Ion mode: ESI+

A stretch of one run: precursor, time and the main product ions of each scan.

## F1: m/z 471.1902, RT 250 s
471.1902	1.00
227.0579	0.22
245.0700	0.22
263.0829	0.18
301.0935	0.15
455.2208	0.10
209.0478	0.08
468.2627	0.08
455.1894	0.07
135.0786	0.07

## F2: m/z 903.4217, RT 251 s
471.1892	1.00
301.0935	0.16
472.1931	0.14
263.0769	0.11
227.0564	0.09
302.0991	0.07
901.5306	0.06
455.2313	0.06
245.0734	0.06
900.4233	0.05

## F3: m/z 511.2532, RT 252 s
511.2513	1.00
509.3011	0.23
509.2603	0.17
508.2932	0.13
155.1086	0.13
161.0959	0.13
508.2599	0.12
267.1169	0.12
87.0421	0.11
173.1048	0.11

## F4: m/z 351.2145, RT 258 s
351.2125	1.00
349.1967	0.42
99.0437	0.12
125.0981	0.10
254.1378	0.10
163.1102	0.08
284.1541	0.08
112.9926	0.08
317.1780	0.08
149.0160	0.07

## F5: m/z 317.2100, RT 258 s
317.2120	1.00
272.2109	0.15
253.1978	0.12
175.1084	0.10
215.1447	0.10
254.1991	0.10
255.1656	0.10
299.1928	0.09
163.1157	0.09
135.1174	0.09

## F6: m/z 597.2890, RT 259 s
597.2848	1.00
594.3380	0.86
595.3346	0.55
594.8478	0.44
423.1953	0.27
595.2576	0.19
393.1610	0.17
149.0989	0.17
595.1835	0.15
227.1279	0.15

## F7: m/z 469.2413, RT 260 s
469.2396	1.00
467.2252	0.88
207.0978	0.17
163.0774	0.17
183.1038	0.16
171.0989	0.15
95.0854	0.14
229.2375	0.14
389.2020	0.14
161.1015	0.14

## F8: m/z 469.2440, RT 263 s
469.2429	1.00
467.2561	0.32
467.2152	0.27
466.2487	0.13
467.3058	0.12
147.0723	0.12
451.2792	0.11
119.0848	0.10
452.2230	0.10
231.1228	0.10

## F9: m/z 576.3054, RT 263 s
573.3405	1.00
573.2965	0.67
572.8436	0.61
576.3097	0.49
431.2241	0.47
365.2044	0.43
559.3143	0.41
556.3775	0.39
557.3278	0.38
263.1256	0.37

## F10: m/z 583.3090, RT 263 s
583.3077	1.00
581.2988	0.24
581.3527	0.23
581.2594	0.21
133.0831	0.21
580.3017	0.14
580.3553	0.13
423.1991	0.12
332.1280	0.11
95.0479	0.11

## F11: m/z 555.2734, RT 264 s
555.2812	1.00
184.0718	0.38
553.3455	0.25
552.3206	0.22
553.2974	0.19
552.2862	0.19
221.1393	0.17
553.2583	0.17
552.3585	0.16
381.1988	0.16

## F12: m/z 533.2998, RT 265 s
531.2971	1.00
89.0592	0.49
355.2155	0.47
516.2907	0.39
531.2572	0.37
359.1979	0.36
245.1392	0.34
531.6544	0.33
515.2811	0.30
177.1099	0.28

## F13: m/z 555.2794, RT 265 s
555.2780	1.00
553.2949	0.26
245.1431	0.21
89.0602	0.20
184.0706	0.18
552.3526	0.17
133.0840	0.15
395.2074	0.14
537.2679	0.13
259.0800	0.12

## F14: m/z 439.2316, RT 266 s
439.2292	1.00
437.2125	0.19
437.2520	0.18
436.2471	0.10
249.1140	0.10
139.1104	0.08
189.0949	0.08
151.1150	0.08
181.1286	0.07
131.0047	0.07

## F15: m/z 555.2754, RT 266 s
555.2794	1.00
553.2681	0.15
552.3743	0.14
553.3555	0.14
537.3421	0.13
552.3397	0.13
552.2899	0.12
423.1945	0.12
147.1140	0.11
381.1999	0.11

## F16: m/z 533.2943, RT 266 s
531.2726	1.00
531.3185	0.82
515.2883	0.76
345.1894	0.61
227.1303	0.59
497.2763	0.58
373.2190	0.57
205.1234	0.52
213.1217	0.51
245.1367	0.50

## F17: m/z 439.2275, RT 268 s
439.2305	1.00
437.2642	0.16
437.2244	0.12
121.0705	0.07
312.1235	0.05
421.2532	0.05
231.1394	0.05
260.1145	0.05
436.2834	0.04
437.3145	0.04

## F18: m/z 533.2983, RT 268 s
531.3052	1.00
369.2183	0.82
531.3419	0.80
387.2399	0.78
227.1253	0.77
125.0939	0.73
515.3003	0.71
335.1720	0.67
391.2068	0.59
171.1029	0.58

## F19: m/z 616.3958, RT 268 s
613.3213	1.00
475.9954	0.56
540.0073	0.53
245.9341	0.40
391.9680	0.40
558.0102	0.40
614.3201	0.38
455.9832	0.38
393.9724	0.36
274.9315	0.32

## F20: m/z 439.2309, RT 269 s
439.2301	1.00
436.2730	0.11
437.2623	0.10
423.1288	0.07
397.1962	0.05
305.2390	0.05
321.1437	0.05
269.0928	0.05
238.1564	0.04
397.1080	0.04

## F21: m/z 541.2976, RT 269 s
541.2993	1.00
539.2537	0.26
539.2936	0.25
525.3216	0.17
149.0985	0.16
538.2838	0.15
143.1041	0.15
507.3613	0.14
539.3653	0.14
115.0740	0.13

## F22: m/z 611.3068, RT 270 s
611.3022	1.00
609.3475	0.24
607.3643	0.08
254.1173	0.07
205.1385	0.07
423.1894	0.07
608.2944	0.07
289.1617	0.07
219.1396	0.06
463.2467	0.06

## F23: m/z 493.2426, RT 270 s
493.2420	1.00
491.2523	0.14
491.2988	0.11
249.1117	0.10
490.2787	0.09
305.1389	0.08
133.0842	0.06
484.7863	0.05
490.3129	0.05
235.1354	0.04

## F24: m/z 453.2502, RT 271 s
453.2500	1.00
451.2668	0.52
265.1404	0.17
451.2265	0.16
115.0770	0.16
443.2383	0.15
435.3231	0.14
163.1134	0.14
195.1024	0.12
168.0760	0.12

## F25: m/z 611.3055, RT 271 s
611.3038	1.00
609.3398	0.15
609.6852	0.09
608.3314	0.09
609.2890	0.09
245.1408	0.08
115.0724	0.07
593.2995	0.07
119.0867	0.05
223.1296	0.05

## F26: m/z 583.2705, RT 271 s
583.2725	1.00
581.3207	0.33
580.3365	0.24
581.3647	0.21
395.1610	0.17
89.0586	0.17
135.1218	0.12
135.0788	0.11
133.0980	0.10
284.1689	0.10

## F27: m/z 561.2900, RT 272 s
559.3228	1.00
543.2802	0.77
227.1299	0.61
525.2751	0.49
133.0862	0.48
559.2875	0.45
213.1108	0.36
526.2756	0.33
401.2204	0.32
544.2910	0.30

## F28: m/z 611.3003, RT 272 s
609.3246	1.00
423.2024	0.50
433.1781	0.46
129.1050	0.44
608.3287	0.43
409.2276	0.39
143.1105	0.38
391.2031	0.38
133.0825	0.37
609.2656	0.36

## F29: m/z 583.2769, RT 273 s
583.2722	1.00
581.2902	0.39
580.3459	0.21
581.3326	0.20
177.1149	0.17
221.0793	0.11
219.1369	0.10
133.0869	0.10
401.2235	0.10
167.1044	0.09

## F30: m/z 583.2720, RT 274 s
583.2728	1.00
581.2944	0.24
581.2563	0.16
581.3509	0.14
89.0599	0.12
580.3314	0.11
580.2994	0.10
397.2404	0.08
133.0849	0.08
262.1175	0.06

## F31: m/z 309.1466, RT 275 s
309.1489	1.00
235.0758	0.27
137.0587	0.17
153.0958	0.16
130.0432	0.14
147.0410	0.13
162.0626	0.13
157.0616	0.11
179.0847	0.11
123.0812	0.10

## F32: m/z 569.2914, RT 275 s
569.2924	1.00
567.3147	0.24
125.0951	0.15
177.1263	0.09
395.2129	0.09
566.3342	0.09
363.1937	0.08
111.0464	0.08
227.1239	0.08
415.2305	0.07

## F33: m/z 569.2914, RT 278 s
569.2926	1.00
567.3154	0.10
381.1914	0.08
566.3683	0.06
437.2135	0.06
409.2156	0.05
409.1774	0.05
567.2736	0.05
146.1015	0.04
126.0951	0.04

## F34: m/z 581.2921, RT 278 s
581.2944	1.00
579.3553	0.42
578.3359	0.18
563.3746	0.10
579.2976	0.10
437.2402	0.09
379.2111	0.09
222.1155	0.09
305.1881	0.09
560.3301	0.07

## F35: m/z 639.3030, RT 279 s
639.3024	1.00
451.1965	0.24
637.3526	0.23
637.3142	0.17
199.1285	0.16
221.1383	0.12
165.1270	0.11
437.2203	0.11
177.1111	0.11
363.1711	0.11

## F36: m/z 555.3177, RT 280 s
555.3140	1.00
553.3252	0.19
553.2693	0.17
227.1248	0.11
552.3200	0.10
226.0569	0.09
359.2397	0.08
143.1022	0.08
89.0595	0.08
539.3903	0.07

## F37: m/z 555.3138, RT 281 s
555.3158	1.00
553.2711	0.20
553.3236	0.18
381.2281	0.10
369.2231	0.09
397.7364	0.07
396.2053	0.07
178.1104	0.06
111.0742	0.06
393.2490	0.06

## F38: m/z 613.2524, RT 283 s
613.2543	1.00
611.3369	0.66
610.2866	0.54
213.1113	0.43
457.1637	0.30
263.0797	0.28
425.1518	0.28
89.0595	0.25
610.3566	0.23
245.0707	0.21

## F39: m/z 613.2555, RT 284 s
613.2598	1.00
610.2898	0.87
611.3301	0.63
245.0654	0.30
263.0805	0.26
199.0990	0.23
611.2620	0.21
439.1755	0.21
539.2863	0.19
213.1124	0.18

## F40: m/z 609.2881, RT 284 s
609.2864	1.00
607.3102	0.19
607.3547	0.13
213.1172	0.08
423.1986	0.08
209.0771	0.08
606.3624	0.07
435.1991	0.06
102.0691	0.06
369.2401	0.05

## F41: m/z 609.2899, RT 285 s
609.2875	1.00
607.3365	0.18
177.1128	0.13
133.0849	0.12
89.0583	0.07
209.0777	0.06
195.1203	0.06
423.1977	0.05
227.0605	0.05
221.1359	0.05

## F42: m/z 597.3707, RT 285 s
595.3102	1.00
595.3477	0.82
89.0557	0.46
594.3504	0.34
227.1272	0.28
595.2458	0.23
133.0881	0.23
171.0993	0.22
103.0750	0.21
125.0983	0.20

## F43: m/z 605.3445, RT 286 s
603.3205	1.00
602.3616	0.80
227.1286	0.58
569.2908	0.58
133.0805	0.57
89.0595	0.55
229.1436	0.55
143.1051	0.52
397.2167	0.51
97.0988	0.46

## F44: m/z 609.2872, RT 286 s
609.2888	1.00
607.3220	0.15
421.1819	0.12
606.3401	0.08
227.0629	0.08
151.0776	0.07
117.0841	0.07
125.0971	0.07
227.1247	0.07
251.1208	0.07

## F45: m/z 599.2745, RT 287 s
599.2760	1.00
597.2916	0.46
597.3654	0.46
133.0862	0.36
231.0535	0.28
147.1029	0.21
596.3172	0.21
245.0698	0.21
596.3468	0.18
89.0583	0.17

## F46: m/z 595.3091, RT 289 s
595.3129	1.00
593.3327	0.22
593.4114	0.12
133.0866	0.12
177.1089	0.10
211.1434	0.10
173.1213	0.09
209.0799	0.08
592.3185	0.08
409.2054	0.07

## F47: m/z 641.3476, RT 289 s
641.3542	1.00
639.3280	0.71
227.1312	0.28
638.3721	0.20
220.1388	0.16
103.0435	0.14
124.0705	0.13
115.0705	0.12
228.1309	0.12
139.0235	0.11

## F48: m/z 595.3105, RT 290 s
595.3107	1.00
593.3109	0.12
133.0827	0.09
209.0766	0.06
575.3598	0.04
592.4286	0.04
425.1649	0.03
89.0571	0.03
565.3478	0.03
333.2010	0.03

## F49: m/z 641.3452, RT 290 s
639.3320	1.00
641.3516	0.72
133.0833	0.46
638.3673	0.30
115.0735	0.21
173.0968	0.21
89.0566	0.19
228.1470	0.17
627.5894	0.16
231.1435	0.15

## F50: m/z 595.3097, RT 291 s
595.3099	1.00
593.3215	0.29
409.2216	0.24
593.3674	0.17
133.0872	0.10
561.3464	0.10
405.2193	0.09
97.0641	0.09
593.4202	0.08
161.0965	0.08

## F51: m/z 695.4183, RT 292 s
695.4221	1.00
133.0847	0.25
693.3777	0.19
693.3427	0.18
692.0756	0.15
693.0908	0.14
541.1354	0.13
335.1818	0.12
184.0715	0.12
293.2158	0.12

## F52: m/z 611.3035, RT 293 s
611.3052	1.00
423.2013	0.13
211.0926	0.05
609.3110	0.03
437.2095	0.02
424.2029	0.02
89.0606	0.02
133.0843	0.02
197.0746	0.01
199.0983	0.01

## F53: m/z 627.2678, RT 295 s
624.3058	1.00
625.3113	0.59
627.2660	0.59
624.0355	0.40
209.0802	0.18
623.2985	0.15
245.0689	0.14
227.0569	0.13
263.0810	0.13
89.0581	0.12

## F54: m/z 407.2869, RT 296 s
407.2915	1.00
325.2746	0.09
189.0227	0.09
405.2604	0.09
291.0800	0.09
210.9613	0.08
371.2182	0.08
230.0421	0.08
91.0522	0.08
180.1097	0.08

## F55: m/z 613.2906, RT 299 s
613.2938	1.00
611.3073	0.79
425.1805	0.30
245.0733	0.26
133.0811	0.20
177.1110	0.17
213.1151	0.15
227.1224	0.15
597.3372	0.12
283.0789	0.11

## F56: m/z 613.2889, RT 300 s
613.2917	1.00
611.3029	0.69
425.1871	0.26
610.3524	0.18
133.0839	0.18
227.1256	0.16
301.0889	0.14
610.3965	0.13
175.1337	0.13
144.0754	0.12

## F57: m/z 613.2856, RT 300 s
613.2920	1.00
611.3081	0.57
133.0838	0.45
227.1252	0.26
425.1848	0.26
610.3635	0.24
168.1074	0.22
426.1887	0.21
597.3491	0.18
607.5969	0.17

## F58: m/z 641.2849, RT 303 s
641.2874	1.00
245.0715	0.35
453.1758	0.30
227.1269	0.21
227.0576	0.17
639.3423	0.16
455.2294	0.15
301.0988	0.14
263.0746	0.11
155.1013	0.09

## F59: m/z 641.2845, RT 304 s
641.2878	1.00
245.0719	0.31
639.3356	0.28
453.1791	0.28
471.1848	0.21
227.1268	0.20
263.0833	0.16
177.1085	0.13
133.0833	0.12
227.0539	0.12

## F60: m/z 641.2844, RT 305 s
641.2863	1.00
227.1270	0.59
453.1802	0.39
227.0629	0.28
639.3365	0.27
245.0696	0.25
89.0579	0.24
638.3887	0.17
471.1963	0.13
119.0844	0.11
